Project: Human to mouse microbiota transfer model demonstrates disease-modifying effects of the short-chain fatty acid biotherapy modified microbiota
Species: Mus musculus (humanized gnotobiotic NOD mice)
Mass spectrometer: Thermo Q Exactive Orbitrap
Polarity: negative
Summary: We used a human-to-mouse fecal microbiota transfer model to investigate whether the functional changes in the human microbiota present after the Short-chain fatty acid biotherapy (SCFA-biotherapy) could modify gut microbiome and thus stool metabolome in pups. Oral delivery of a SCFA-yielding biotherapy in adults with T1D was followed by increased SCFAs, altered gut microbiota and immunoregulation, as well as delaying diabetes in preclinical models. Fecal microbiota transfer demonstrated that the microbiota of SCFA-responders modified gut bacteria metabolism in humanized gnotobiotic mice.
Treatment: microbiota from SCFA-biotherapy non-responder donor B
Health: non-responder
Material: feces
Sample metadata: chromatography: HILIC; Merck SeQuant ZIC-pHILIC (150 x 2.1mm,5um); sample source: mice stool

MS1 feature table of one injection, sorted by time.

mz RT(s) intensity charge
466.155 618 4.6e5 -
100.040 618 4.1e5 -
346.114 618 3.6e5 -
206.987 618 3.3e5 -
85.029 618 2.8e5 -
202.108 618 1.6e6 -
220.073 618 1.2e6 -
282.121 618 6.7e5 -
202.147 618 4.8e5 -
243.112 618 3.4e5 -
196.072 618 3.4e5 -
272.077 619 2.8e6 -
202.046 619 2.1e6 -
231.124 619 1.7e6 -
129.019 619 6.2e5 -
379.124 619 3.8e5 -
307.130 620 1.2e6 -
217.082 620 6.6e5 -
375.087 620 5.7e5 -
319.102 620 5.3e5 -
393.150 620 5.3e5 -
404.166 620 4.6e5 -
112.040 620 3.3e5 -
197.056 620 3.3e5 -
134.054 620 2.7e5 -
428.086 621 2.0e6 -
181.037 621 2.0e6 -
202.037 621 2.0e6 -
317.136 621 1.5e6 -
326.109 621 5.6e5 -
399.151 621 5.6e5 -
433.113 621 3.9e5 -
211.072 621 3.8e5 -
246.087 621 3.8e5 -
301.106 621 3.5e5 -
224.970 621 3.4e5 -
260.125 621 3.0e5 -
201.040 622 1.7e6 -
363.141 622 1.5e6 -
156.066 622 9.5e5 -
396.129 622 8.6e5 -
281.114 622 6.2e5 -
570.134 622 6.0e5 -
202.113 622 5.2e5 -
340.104 622 5.0e5 -
201.998 622 4.8e5 -
384.115 622 4.0e5 -
313.105 622 4.0e5 -
328.151 622 3.8e5 -
215.066 622 3.7e5 -
334.114 623 8.5e5 -
307.084 623 7.7e5 -
284.044 623 7.1e5 -
158.064 623 5.2e5 -
122.072 623 4.8e5 -
153.039 623 4.6e5 -
434.130 623 4.6e5 -
440.141 623 4.1e5 -
155.082 623 3.8e5 -
349.094 623 3.0e5 -
159.066 623 3.0e5 -
157.050 624 1.2e6 -
444.186 624 8.3e5 -
87.009 624 5.7e5 -
308.079 624 4.9e5 -
267.098 624 3.9e5 -
328.102 624 3.6e5 -
251.022 624 3.2e5 -
318.139 624 3.1e5 -
321.109 625 4.4e5 -
210.088 625 4.0e5 -
129.038 625 3.6e5 -
270.112 625 3.0e5 -
245.030 625 2.6e5 -
297.109 626 2.1e6 -
473.178 626 5.8e5 -
317.087 626 4.4e5 -
338.090 626 3.9e5 -
412.123 626 3.8e5 -
385.092 627 1.9e6 -
205.035 627 1.4e6 -
230.067 627 1.1e6 -
417.151 627 9.0e5 -
230.114 627 8.2e5 -
320.077 627 7.3e5 -
480.171 627 6.4e5 -
391.122 627 4.4e5 -
294.084 627 4.2e5 -
379.150 627 3.8e5 -
253.131 627 3.7e5 -
329.086 627 3.5e5 -
271.082 628 2.0e6 -
193.050 628 7.4e5 -
237.098 628 5.1e5 -
92.043 628 3.1e5 -
127.040 628 1.1e6 -
271.102 628 6.9e5 -
180.044 628 5.5e5 -
478.112 628 4.4e5 -
229.108 628 4.1e5 -
140.035 628 3.8e5 -
484.288 628 3.3e5 -
338.110 629 2.4e6 -
362.115 629 5.8e5 -
211.020 629 4.5e5 -
202.035 630 2.7e6 -
134.049 630 1.0e6 -
191.020 630 7.2e5 -
481.203 630 7.1e5 -
192.043 630 6.9e5 -
287.102 630 6.3e5 -
108.050 630 5.3e5 -
509.198 630 5.1e5 -
263.023 630 4.9e5 -
159.535 630 4.8e5 -
450.068 630 4.5e5 -
196.028 630 3.9e5 -
130.102 630 3.3e5 -
353.087 630 3.2e5 -
133.050 631 2.9e6 -
173.045 631 1.4e6 -
268.044 631 1.1e6 -
387.140 631 1.0e6 -
331.013 631 7.7e5 -
316.151 631 7.3e5 -
181.572 631 7.2e5 -
225.030 631 7.0e5 -
342.131 631 6.9e5 -
150.056 631 4.4e5 -
429.114 631 4.2e5 -
237.124 631 4.0e5 -
151.026 631 3.1e5 -
364.150 632 2.2e6 1
283.094 632 2.0e6 -
427.132 632 1.6e6 -
155.035 632 1.2e6 -
277.039 632 9.9e5 -
264.046 632 9.1e5 -
224.971 632 6.5e5 -
308.081 632 6.1e5 -
263.065 632 4.4e5 -
274.047 632 4.1e5 -
213.077 632 3.9e5 -
94.030 632 3.5e5 -
361.113 633 2.8e6 -
243.017 633 1.8e6 -
455.178 633 1.5e6 -
166.957 633 5.7e5 -
117.019 633 5.7e5 -
307.049 633 5.3e5 -
193.017 633 5.2e5 -
351.156 633 5.0e5 -
165.066 633 3.6e5 -
339.132 633 3.0e5 -
396.188 634 1.2e6 -
526.177 634 1.2e6 1
307.103 634 1.0e6 -
227.039 634 6.3e5 -
364.125 634 6.1e5 -
424.140 634 5.8e5 -
368.146 634 5.7e5 -
329.135 634 4.8e5 -
186.041 634 4.5e5 -
140.071 634 4.4e5 -
182.090 634 4.3e5 -
141.056 634 4.2e5 -
190.051 634 3.7e5 -
231.087 634 3.7e5 -
184.061 635 2.9e6 1
278.096 635 7.7e5 -
508.166 635 7.7e5 -
432.150 635 5.4e5 -
423.162 635 5.3e5 -
248.017 635 5.1e5 -
300.107 635 4.9e5 -
158.082 635 4.8e5 -
217.118 635 3.8e5 -
175.061 635 3.6e5 -
172.025 635 3.5e5 -
361.095 635 3.2e5 -
243.124 636 1.7e6 -
268.059 636 1.4e6 2
230.103 636 5.6e5 -
202.148 636 5.0e5 -
138.056 636 4.4e5 -
357.142 636 3.8e5 -
394.135 636 3.7e5 -
87.045 636 3.6e5 -
173.093 637 1.7e6 -
407.129 637 1.7e6 1
255.098 637 5.2e5 -
413.106 637 4.9e5 -
180.052 637 4.7e5 -
441.102 637 3.8e5 -
184.033 637 3.2e5 -
168.066 637 3.0e5 -
286.054 638 1.3e6 -
595.129 638 7.3e5 -
345.079 638 5.8e5 -
199.097 638 5.3e5 -
490.155 638 5.1e5 -
315.120 638 4.2e5 -
237.061 638 1.8e6 -
370.059 638 1.6e6 1
162.077 638 9.0e5 -
376.161 638 5.4e5 -
162.049 638 4.6e5 -
306.091 638 4.3e5 -
388.123 638 4.2e5 -
463.173 638 3.5e5 -
167.002 639 1.3e6 -
366.139 639 1.1e6 -
248.113 639 6.5e5 -
121.058 639 5.8e5 -
327.119 639 5.6e5 -
382.172 639 5.4e5 -
229.082 639 5.1e5 -
103.040 639 4.3e5 -
358.113 639 4.0e5 -
144.066 639 3.8e5 -
513.326 639 3.5e5 -
139.051 639 3.3e5 -
187.072 640 1.9e6 -
306.119 640 1.3e6 -
197.118 640 1.3e6 -
283.264 640 4.4e5 -
530.151 640 4.3e5 -
317.086 640 4.2e5 -
339.072 641 1.3e6 -
238.071 641 7.4e5 -
467.139 641 5.0e5 -
311.124 641 3.9e5 -
94.030 641 3.5e5 -
297.061 642 1.2e6 -
221.012 642 1.0e6 -
295.130 642 8.4e5 -
258.061 642 7.1e5 -
123.056 642 5.3e5 -
412.171 642 5.1e5 -
170.046 642 5.0e5 -
239.103 642 4.4e5 -
331.118 643 3.1e6 1
303.072 643 1.4e6 -
215.082 643 1.3e6 -
149.045 643 9.2e5 -
93.045 643 8.1e5 -
431.108 643 6.7e5 -
120.552 643 5.8e5 -
129.055 643 4.8e5 -
157.061 643 4.6e5 -
171.030 643 2.9e5 -
99.045 643 2.8e5 -
197.056 644 5.6e5 -
243.113 644 5.5e5 -
252.087 644 4.8e5 -
227.103 644 4.5e5 -
231.040 644 4.5e5 -
211.061 644 3.7e5 -
215.103 644 3.3e5 -
156.013 644 2.9e5 -
188.101 645 6.0e5 -
224.092 645 5.8e5 -
142.543 645 5.7e5 -
463.087 645 5.4e5 -
169.017 645 4.9e5 -
158.082 645 4.1e5 -
284.076 645 3.4e5 -
508.218 646 2.8e6 1
362.062 646 1.6e6 -
194.057 646 7.4e5 -
217.035 646 7.3e5 -
339.113 646 4.8e5 -
206.072 647 2.9e6 -
160.040 647 2.9e6 -
274.093 647 2.9e6 -
111.020 647 2.8e6 -
164.064 647 1.2e6 -
298.105 647 8.1e5 -
259.045 647 5.9e5 -
436.082 647 5.5e5 -
316.103 647 5.1e5 -
144.045 647 4.9e5 -
115.003 647 4.7e5 -
322.093 647 4.6e5 -
282.029 648 2.0e6 -
169.050 648 1.4e6 -
432.059 648 1.2e6 -
226.999 648 1.1e6 -
239.023 648 8.9e5 -
289.141 648 7.5e5 -
134.061 648 5.6e5 -
184.098 648 5.5e5 -
180.066 648 5.4e5 -
124.016 648 4.9e5 -
123.045 648 4.8e5 -
207.069 648 4.3e5 -
92.065 648 3.5e5 -
114.019 648 2.9e5 -
365.134 648 2.0e6 -
438.104 648 1.7e6 -
370.113 648 1.4e6 -
368.098 648 6.7e5 -
220.072 648 5.4e5 -
263.023 648 5.1e5 -
118.029 648 5.0e5 -
267.018 648 4.7e5 -
283.067 648 4.5e5 -
132.045 648 3.7e5 -
435.080 649 1.9e6 -
268.020 649 1.3e6 -
263.077 649 1.0e6 -
244.019 649 9.0e5 -
293.088 649 8.5e5 -
330.167 649 7.7e5 -
261.087 649 7.6e5 -
496.107 649 7.4e5 -
448.160 649 6.0e5 -
398.054 649 5.6e5 -
190.993 649 4.0e5 -
106.980 649 3.8e5 -
119.050 649 3.1e5 -
269.043 650 2.5e6 -
242.022 650 2.3e6 -
474.126 650 2.1e6 1
187.061 650 1.8e6 -
188.035 650 1.7e6 -
434.075 650 1.6e6 -
147.031 650 1.4e6 -
182.046 650 1.3e6 -
363.129 650 1.1e6 -
293.114 650 8.3e5 -
225.077 650 6.4e5 -
428.119 650 6.3e5 -
250.039 650 5.8e5 -
579.146 650 4.9e5 -
262.003 650 4.3e5 -
111.045 650 3.3e5 -
199.061 650 3.1e5 -
141.019 650 2.9e5 -
272.125 651 2.2e6 -
288.109 651 1.4e6 -
248.077 651 1.2e6 -
535.153 651 7.9e5 -
130.051 651 6.3e5 -
226.979 651 4.5e5 -
237.098 651 4.4e5 -
306.092 651 4.0e5 -
207.086 651 3.7e5 -
351.055 652 1.5e6 -
227.041 652 1.3e6 -
128.072 652 6.7e5 -
341.087 652 6.2e5 -
365.098 652 5.9e5 -
209.054 652 5.9e5 -
87.045 652 3.3e5 -
166.054 653 1.7e6 -
206.008 653 1.4e6 -
153.029 653 7.7e5 -
264.073 653 7.7e5 -
246.052 653 7.1e5 -
303.119 653 6.4e5 -
271.094 653 6.3e5 -
389.156 653 5.8e5 -
294.119 653 4.6e5 -
433.088 653 4.4e5 -
223.082 653 4.0e5 -
289.055 654 1.9e6 -
318.083 654 6.9e5 -
96.960 654 5.0e5 -
411.136 654 4.6e5 -
283.264 654 3.9e5 -
270.110 654 3.2e5 -
165.066 654 3.1e5 -
168.066 654 3.0e5 -
227.014 655 2.5e6 -
537.124 655 2.2e6 1
307.065 655 1.3e6 -
108.050 655 4.9e5 -
392.098 655 4.8e5 -
169.018 655 2.9e5 -
135.066 656 7.5e5 -
158.064 656 4.2e5 -
463.086 656 3.8e5 -
305.125 657 3.0e6 -
131.035 657 1.4e6 -
299.075 657 5.1e5 -
150.042 657 5.0e5 -
215.103 657 4.5e5 -
322.093 657 3.5e5 -
183.030 658 2.9e6 -
312.108 658 5.3e5 -
227.036 658 5.0e5 -
369.141 658 3.5e5 -
185.093 658 2.7e5 -
146.046 658 1.9e6 -
261.062 658 1.1e6 -
265.093 658 9.0e5 -
431.118 658 6.5e5 -
249.005 658 5.1e5 -
382.136 658 4.5e5 -
